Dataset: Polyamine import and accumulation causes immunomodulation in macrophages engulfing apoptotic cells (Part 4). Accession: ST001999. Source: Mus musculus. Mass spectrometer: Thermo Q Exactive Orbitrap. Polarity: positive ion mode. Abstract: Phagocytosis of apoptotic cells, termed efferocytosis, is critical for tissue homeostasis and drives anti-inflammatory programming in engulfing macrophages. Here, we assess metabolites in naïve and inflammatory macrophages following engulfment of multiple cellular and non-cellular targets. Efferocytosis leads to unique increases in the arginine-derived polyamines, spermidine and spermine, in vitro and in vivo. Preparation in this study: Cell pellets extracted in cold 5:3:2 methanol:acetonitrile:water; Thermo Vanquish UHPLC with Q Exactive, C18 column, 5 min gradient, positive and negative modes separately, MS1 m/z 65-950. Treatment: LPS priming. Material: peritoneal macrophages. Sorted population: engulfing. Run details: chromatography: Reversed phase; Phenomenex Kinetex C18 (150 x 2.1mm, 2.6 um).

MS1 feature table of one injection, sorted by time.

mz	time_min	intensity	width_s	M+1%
94.547	0.04	4.9e4	2	-
191.001	0.05	5.3e4	4	-
183.985	0.06	8.2e4	14	-
98.017	0.06	5.4e4	5	-
188.978	0.06	4.7e4	7	-
173.960	0.07	5.2e4	8	-
155.987	0.07	4.7e4	8	-
176.952	0.07	4.5e4	5	-
101.080	0.08	4.3e4	4	-
136.087	0.08	4.2e4	5	-
86.085	0.08	3.5e4	3	-
133.968	0.08	4.9e4	3	-
137.082	0.08	4.4e4	6	-
303.920	0.09	5.2e4	2	-
85.060	0.10	4.4e4	3	-
95.050	0.10	4.2e4	5	-
111.024	0.10	4.1e4	3	-
110.522	0.10	9.5e5	9	-
83.537	0.10	5.2e4	4	-
94.006	0.10	4.4e4	8	-
116.018	0.11	5.3e4	5	-
159.965	0.12	8.8e4	8	-
137.096	0.12	5.5e4	5	-
126.956	0.12	5.1e4	5	-
328.915	0.12	5.0e4	10	-
129.054	0.12	4.8e4	6	-
119.026	0.12	4.6e4	2	-
170.117	0.12	4.1e4	4	-
121.102	0.12	4.1e4	4	-
139.098	0.12	3.9e4	5	-
182.993	0.12	6.2e4	14	-
199.029	0.12	4.3e4	6	-
224.988	0.13	5.2e4	8	-
140.032	0.13	4.1e4	3	-
182.978	0.13	5.3e4	4	-
129.055	0.13	5.1e4	1	-
113.961	0.13	4.5e4	3	-
104.046	0.14	4.9e4	5	-
167.982	0.14	4.6e4	6	-
226.012	0.14	3.8e4	2	-
201.018	0.15	5.6e4	12	-
100.030	0.15	4.9e4	4	-
331.915	0.15	4.7e4	8	-
176.953	0.15	4.7e4	2	-
157.989	0.16	4.0e4	2	-
108.537	0.17	5.3e4	4	-
173.117	0.17	4.8e4	4	-
170.469	0.17	4.8e4	5	-
161.003	0.17	4.3e4	7	-
103.038	0.17	4.2e4	5	-
191.001	0.18	6.7e4	7	-
129.053	0.18	5.0e4	8	-
127.972	0.18	4.5e4	4	-
81.521	0.19	1.3e6	5	-
98.017	0.19	4.9e4	4	-
110.024	0.19	8.0e4	19	-
154.997	0.19	6.4e4	6	-
100.014	0.19	6.3e4	30	-
83.537	0.19	4.1e4	6	-
276.896	0.20	4.4e4	4	-
112.520	0.21	9.4e4	5	-
140.070	0.21	5.3e4	2	-
141.055	0.21	4.9e4	4	-
211.131	0.21	4.6e4	7	-
86.084	0.21	4.2e4	6	-
184.075	0.22	4.8e4	6	-
95.050	0.22	4.2e4	4	-
182.978	0.22	4.3e4	3	-
170.081	0.22	3.8e4	5	-
169.990	0.23	6.2e4	14	-
69.071	0.23	5.9e4	15	-
129.054	0.23	5.3e4	11	-
197.117	0.23	4.8e4	23	-
139.098	0.23	4.2e4	2	-
110.017	0.23	6.5e4	2	-
98.516	0.23	6.5e4	5	-
76.042	0.23	4.6e4	6	-
140.032	0.24	4.8e4	4	-
173.117	0.24	4.3e4	3	-
254.949	0.24	4.2e4	7	-
126.077	0.24	4.1e4	2	-
133.927	0.25	4.4e4	7	-
104.046	0.25	4.1e4	3	-
140.070	0.25	5.6e4	2	-
128.118	0.25	4.8e4	5	-
88.525	0.25	4.7e4	10	-
271.226	0.25	4.1e4	3	-
85.060	0.26	3.7e4	4	-
81.521	0.26	1.4e6	6	-
130.522	0.26	5.8e4	5	-
132.978	0.26	5.4e4	5	-
211.169	0.26	4.8e4	9	-
110.522	0.27	9.7e5	5	-
159.965	0.27	8.5e4	3	-
112.520	0.27	7.2e4	5	-
182.993	0.27	6.3e4	3	-
116.966	0.27	5.9e4	32	-
159.102	0.27	5.0e4	6	-
137.082	0.27	4.7e4	13	-
140.985	0.27	3.9e4	3	-
117.028	0.27	6.0e4	8	-
114.022	0.27	5.9e4	6	-
186.018	0.27	5.6e4	14	-
163.965	0.27	5.4e4	7	-
226.011	0.27	4.9e4	5	-
123.092	0.27	4.7e4	1	-
131.070	0.27	4.3e4	4	-
199.029	0.28	5.3e4	3	-
94.546	0.29	5.4e4	3	-
152.947	0.29	5.1e4	8	-
188.978	0.29	4.9e4	2	-
201.972	0.29	4.7e4	8	-
110.017	0.30	7.4e4	1	-
182.978	0.30	6.7e4	3	-
157.988	0.30	5.0e4	3	-
154.985	0.30	4.7e4	2	-
140.071	0.31	7.1e4	15	-
154.086	0.31	5.6e4	18	-
224.988	0.31	5.2e4	11	-
141.055	0.31	5.0e4	10	-
180.044	0.31	4.0e4	4	-
115.039	0.31	6.5e4	8	-
124.076	0.31	4.7e4	8	-
176.952	0.31	4.5e4	6	-
186.112	0.32	5.1e4	11	-
162.002	0.32	4.5e4	4	-
83.537	0.32	4.3e4	7	-
94.006	0.32	4.1e4	3	-
114.026	0.32	5.2e4	18	-
110.522	0.34	8.3e5	4	-
169.990	0.34	4.4e4	4	-
95.050	0.34	4.3e4	4	-
114.022	0.34	4.0e4	4	-
183.985	0.34	6.1e4	11	-
101.509	0.34	5.4e4	4	-
158.117	0.34	4.8e4	14	-
187.960	0.34	4.2e4	2	-
190.966	0.34	3.9e4	4	-
109.516	0.35	5.4e4	6	-
113.968	0.35	4.8e4	12	-
140.032	0.35	4.2e4	6	-
128.082	0.35	4.0e4	6	-
112.520	0.36	8.8e4	11	-
199.029	0.36	4.2e4	5	-
136.087	0.36	4.0e4	2	-
104.054	0.36	4.0e4	5	-
90.977	0.37	6.0e4	13	-
83.038	0.37	5.3e4	6	-
192.138	0.37	4.7e4	7	-
100.030	0.38	4.7e4	3	-
211.131	0.38	4.7e4	4	-
147.990	0.38	4.4e4	5	-
141.102	0.38	4.0e4	5	-
82.066	0.39	5.6e4	26	-
226.011	0.39	5.1e4	2	-
124.076	0.39	4.7e4	5	-
86.024	0.39	4.7e4	17	-
75.064	0.39	4.4e4	7	-
133.927	0.39	4.0e4	3	-
83.064	0.39	6.5e4	3	-
139.098	0.39	5.3e4	3	-
156.065	0.39	5.2e4	30	-
201.018	0.39	5.2e4	14	-
178.086	0.39	4.3e4	3	-
85.051	0.39	3.7e4	2	-
97.029	0.40	5.0e4	6	-
187.959	0.40	4.3e4	2	-
142.991	0.40	6.0e4	11	-
143.154	0.40	5.1e4	12	-
159.965	0.41	9.5e4	2	-
116.082	0.41	4.7e4	4	-
118.032	0.41	4.0e4	10	-
141.051	0.41	3.9e4	3	-
121.101	0.41	3.8e4	6	-
115.039	0.41	7.5e4	5	-
195.138	0.41	5.2e4	23	-
88.525	0.41	4.6e4	5	-
111.024	0.41	4.5e4	6	-
173.117	0.41	4.4e4	14	-
137.082	0.41	4.3e4	5	-
164.070	0.42	5.1e4	18	-
201.971	0.42	5.1e4	2	-
187.108	0.42	4.0e4	2	-
199.132	0.43	6.2e4	30	-
163.965	0.43	5.6e4	13	-
157.988	0.43	5.1e4	3	-
170.081	0.43	4.4e4	9	-
130.098	0.43	4.3e4	7	-
90.009	0.43	6.4e4	13	-
254.948	0.43	4.9e4	5	-
180.044	0.43	4.0e4	3	-
81.521	0.44	1.3e6	2	-
110.522	0.44	8.1e5	6	-
101.509	0.44	4.8e4	4	-
109.516	0.44	5.8e4	6	-
108.537	0.44	5.6e4	17	-
113.035	0.45	5.1e4	15	-
128.046	0.45	4.4e4	6	-
126.078	0.45	4.4e4	15	-
116.018	0.45	4.9e4	5	-
